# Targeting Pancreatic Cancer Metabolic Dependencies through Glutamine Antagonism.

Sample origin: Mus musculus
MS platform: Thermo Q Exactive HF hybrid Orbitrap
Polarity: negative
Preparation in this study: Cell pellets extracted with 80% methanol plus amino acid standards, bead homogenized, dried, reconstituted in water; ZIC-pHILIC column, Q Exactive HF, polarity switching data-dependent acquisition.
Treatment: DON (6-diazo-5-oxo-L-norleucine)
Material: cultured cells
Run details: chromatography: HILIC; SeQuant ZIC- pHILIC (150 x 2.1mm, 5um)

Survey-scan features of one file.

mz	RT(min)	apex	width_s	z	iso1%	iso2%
122.0243	7.20	5.4e4	9	-	-	-
78.1069	7.20	3.8e4	5	-	-	-
157.0492	7.20	2.7e4	46	-	-	-
186.1126	7.22	1.9e5	15	1	7	-
270.9745	7.22	4.6e4	17	-	-	-
78.0835	7.22	3.6e4	17	-	-	-
488.0962	7.22	2.6e4	10	-	-	-
127.8963	7.25	3.9e4	9	-	-	-
146.0446	7.27	1.7e5	17	-	-	-
187.0414	7.27	6.9e4	13	-	-	-
122.0227	7.27	6.7e4	10	-	-	-
87.0076	7.29	6.9e4	23	-	-	-
172.0606	7.29	5.9e4	18	-	-	-
122.0251	7.29	4.2e4	7	-	-	-
122.0014	7.29	4.0e4	18	-	-	-
137.1320	7.31	7.6e4	13	-	-	-
134.8641	7.31	7.1e4	12	-	-	-
94.9622	7.31	6.3e4	27	-	-	-
185.0809	7.31	4.4e4	51	-	-	-
122.0446	7.31	4.1e4	10	-	-	-
78.0944	7.31	3.8e4	5	-	-	-
94.9963	7.33	7.9e4	11	-	-	-
206.0459	7.33	5.9e4	21	-	-	-
121.9998	7.33	3.7e4	6	-	-	-
78.1060	7.33	3.7e4	16	-	-	-
102.0545	7.33	3.0e4	52	-	-	-
241.1071	7.35	5.9e4	20	-	-	-
78.1052	7.35	3.3e4	8	-	-	-
106.0397	7.37	1.3e5	6	-	-	-
128.0351	7.37	7.3e4	33	-	-	-
203.8333	7.37	5.5e4	23	-	-	-
205.8315	7.37	5.4e4	25	-	-	-
122.0244	7.37	3.7e4	9	-	-	-
132.8666	7.39	1.6e5	24	-	-	-
134.8642	7.39	9.5e4	12	-	-	-
137.0740	7.39	9.4e4	10	-	-	-
157.0498	7.39	2.9e4	69	-	-	-
169.0973	7.41	1.7e5	32	-	-	-
166.0150	7.41	8.6e4	15	-	-	-
94.9628	7.41	8.2e4	15	-	-	-
136.0998	7.41	8.0e4	14	-	-	-
127.9830	7.41	7.8e4	11	-	-	-
91.0048	7.41	3.8e4	32	-	-	-
129.0124	7.41	3.4e4	10	-	-	-
194.8678	7.43	1.1e5	365	-	-	-
140.0705	7.43	9.1e4	59	-	-	-
193.0708	7.43	8.2e4	14	-	-	-
122.0021	7.43	3.7e4	20	-	-	-
78.0836	7.43	3.4e4	7	-	-	-
78.1065	7.43	3.3e4	23	-	-	-
195.9989	7.43	3.0e4	20	-	-	-
154.9464	7.45	1.2e5	22	-	-	-
111.0075	7.45	4.6e4	37	-	-	-
78.0949	7.45	3.7e4	22	-	-	-
225.9076	7.45	3.0e4	19	-	-	-
208.0718	7.45	2.6e4	27	-	-	-
130.0597	7.48	1.4e5	10	-	-	-
137.0748	7.48	7.9e4	15	-	-	-
217.0826	7.50	6.2e4	20	-	-	-
122.0446	7.50	3.8e4	5	-	-	-
185.0812	7.52	3.9e4	10	-	-	-
106.0398	7.54	7.9e4	8	-	-	-
135.0022	7.54	4.2e4	9	-	-	-
122.0464	7.54	3.3e4	5	-	-	-
329.0467	7.54	3.1e4	9	-	-	-
128.0607	7.56	1.4e5	6	-	-	-
478.1595	7.56	1.1e5	21	1	20	-
78.0937	7.56	3.7e4	9	-	-	-
301.9994	7.56	3.6e4	8	-	-	-
78.1056	7.56	3.5e4	6	-	-	-
122.0435	7.58	4.7e4	5	-	-	-
709.6071	7.58	2.9e4	39	1	46	-
89.0078	7.60	4.9e4	24	-	-	-
78.0937	7.60	4.6e4	11	-	-	-
122.0219	7.62	7.1e4	8	-	-	-
557.1339	7.62	6.1e4	12	1	22	-
78.0827	7.62	4.6e4	8	-	-	-
267.9978	7.62	3.1e4	9	-	-	-
122.0444	7.64	5.4e4	7	-	-	-
418.0965	7.64	4.6e4	12	1	25	-
121.9992	7.64	4.4e4	9	-	-	-
78.0831	7.64	4.2e4	16	-	-	-
265.7433	7.64	3.0e4	9	-	-	-
136.1003	7.64	2.8e4	11	-	-	-
535.1526	7.67	1.9e5	16	1	21	-
135.0581	7.67	1.0e5	16	-	-	-
396.1148	7.67	8.8e4	17	1	19	-
122.0226	7.67	7.7e4	11	-	-	-
94.9959	7.67	6.9e4	31	-	-	-
543.1377	7.67	3.2e4	14	-	-	-
352.0499	7.70	1.7e5	20	1	11	-
268.0700	7.70	1.4e5	21	-	-	-
92.0240	7.70	1.2e5	20	-	-	-
78.0837	7.70	4.9e4	12	-	-	-
268.1543	7.70	3.8e4	17	-	-	-
111.0189	7.70	3.3e4	15	-	-	-
78.0948	7.70	3.3e4	8	-	-	-
78.1060	7.72	5.7e4	8	-	-	-
150.0161	7.72	4.0e4	21	-	-	-
598.1475	7.72	3.7e4	12	-	-	-
